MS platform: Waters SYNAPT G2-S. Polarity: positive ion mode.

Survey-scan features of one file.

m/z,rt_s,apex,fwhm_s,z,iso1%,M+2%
150.9143,337,8.1e2,162,-,-,-
111.9683,337,7.5e2,276,-,-,-
192.9291,337,7.4e2,33,-,-,-
247.8913,337,5.7e2,181,-,-,-
158.9613,342,2.0e3,243,-,-,-
647.8348,342,7.3e2,28,-,-,-
114.9651,342,6.5e2,28,-,-,-
242.8914,342,6.3e2,45,-,-,-
213.8885,342,5.0e2,129,-,-,-
192.9337,342,4.4e2,48,-,-,-
197.9160,345,7.9e2,28,-,-,-
140.9913,345,5.3e2,56,-,-,-
331.2079,349,1.6e3,12,-,-,-
755.8662,349,1.1e3,24,-,-,-
715.0281,349,1.0e3,20,-,-,-
777.1997,349,6.2e2,25,-,-,-
215.8903,349,5.1e2,40,-,-,-
138.9894,354,8.8e2,101,-,-,-
199.1811,354,5.1e2,28,-,-,-
647.6734,357,6.7e2,25,3,110,-
171.0999,357,3.5e2,61,-,-,-
273.1671,362,1.3e3,25,-,-,-
731.3655,370,1.5e3,12,-,-,-
810.3929,374,1.7e3,17,-,-,-
810.4887,374,1.6e3,16,-,-,-
812.1811,378,1.9e3,12,-,-,-
847.8685,378,1.5e3,24,-,-,-
780.3876,378,1.5e3,50,-,-,-
812.5688,378,1.1e3,33,-,-,-
748.4838,383,1.8e3,21,-,-,-
703.5707,383,1.5e3,42,-,-,-
831.5563,383,1.2e3,42,-,-,-
239.0884,383,9.2e2,67,-,-,-
778.5329,386,1.6e3,29,-,-,-
185.1144,386,1.5e3,29,-,-,-
125.9863,386,9.6e2,80,-,-,-
812.6052,391,1.2e3,33,-,-,-
367.1940,391,1.1e3,42,-,-,-
576.5034,391,7.8e2,118,-,-,-
479.3304,391,7.3e2,42,-,-,-
393.2223,395,1.4e3,25,-,-,-
811.5865,395,1.2e3,59,-,-,-
718.5260,395,1.1e3,38,-,-,-
649.5142,400,1.3e3,50,-,-,-
172.9758,400,6.9e2,26,-,-,-
793.5478,403,1.8e3,64,-,-,-
293.1715,407,2.1e3,38,-,-,-
161.0957,407,1.1e3,100,-,-,-
191.1046,407,1.0e3,26,-,-,-
261.1464,412,2.1e3,17,-,-,-
341.2462,412,2.0e3,13,-,-,-
401.7359,412,7.1e2,55,-,-,-
403.1704,416,2.0e3,62,-,-,-
371.2567,416,1.9e3,29,-,-,-
349.1967,424,1.6e3,29,-,-,-
155.0854,429,2.1e3,59,-,-,-
165.0701,429,2.0e3,45,-,-,-
143.0854,429,1.8e3,43,-,-,-
197.1320,429,1.7e3,59,-,-,-
229.1580,429,1.5e3,50,-,-,-
215.1430,429,1.4e3,55,-,-,-
169.1012,429,1.3e3,84,-,-,-
307.1508,429,1.1e3,59,-,-,-
289.1395,429,1.1e3,21,-,-,-
718.5346,429,9.9e2,29,-,-,-
181.1010,429,9.2e2,26,-,-,-
487.2682,429,9.1e2,17,-,-,-
671.3360,433,2.1e3,29,-,-,-
115.0543,433,1.8e3,33,-,-,-
105.0700,433,1.5e3,92,-,-,-
142.0769,433,1.4e3,64,-,-,-
123.1168,433,1.3e3,50,-,-,-
225.1632,433,1.2e3,26,-,-,-
152.0619,433,1.1e3,64,-,-,-
351.2123,433,1.1e3,21,-,-,-
203.1431,433,1.1e3,50,-,-,-
215.1253,433,7.9e2,29,-,-,-
129.0695,436,1.8e3,43,-,-,-
830.5686,436,1.7e3,29,-,-,-
227.1796,436,1.5e3,29,-,-,-
153.0694,436,1.2e3,54,-,-,-
187.1118,436,7.1e2,17,-,-,-
388.2503,436,6.5e2,50,-,-,-
504.2699,441,1.8e3,42,-,-,-
181.1225,441,1.6e3,45,-,-,-
339.2675,441,1.6e3,34,-,-,-
536.2289,441,1.5e3,16,-,-,-
533.1878,441,1.3e3,24,-,-,-
553.2130,441,1.2e3,21,-,-,-
628.2475,441,1.1e3,24,-,-,-
247.1694,445,2.0e3,38,-,-,-
395.2551,445,2.0e3,24,-,-,-
227.1426,445,1.9e3,33,-,-,-
471.3416,445,1.9e3,17,-,-,-
253.1942,445,1.7e3,42,-,-,-
211.1474,445,1.7e3,43,-,-,-
189.1635,445,1.1e3,92,-,-,-
319.1899,445,1.1e3,51,-,-,-
215.1792,445,1.1e3,29,-,-,-
365.1914,445,1.1e3,29,-,-,-
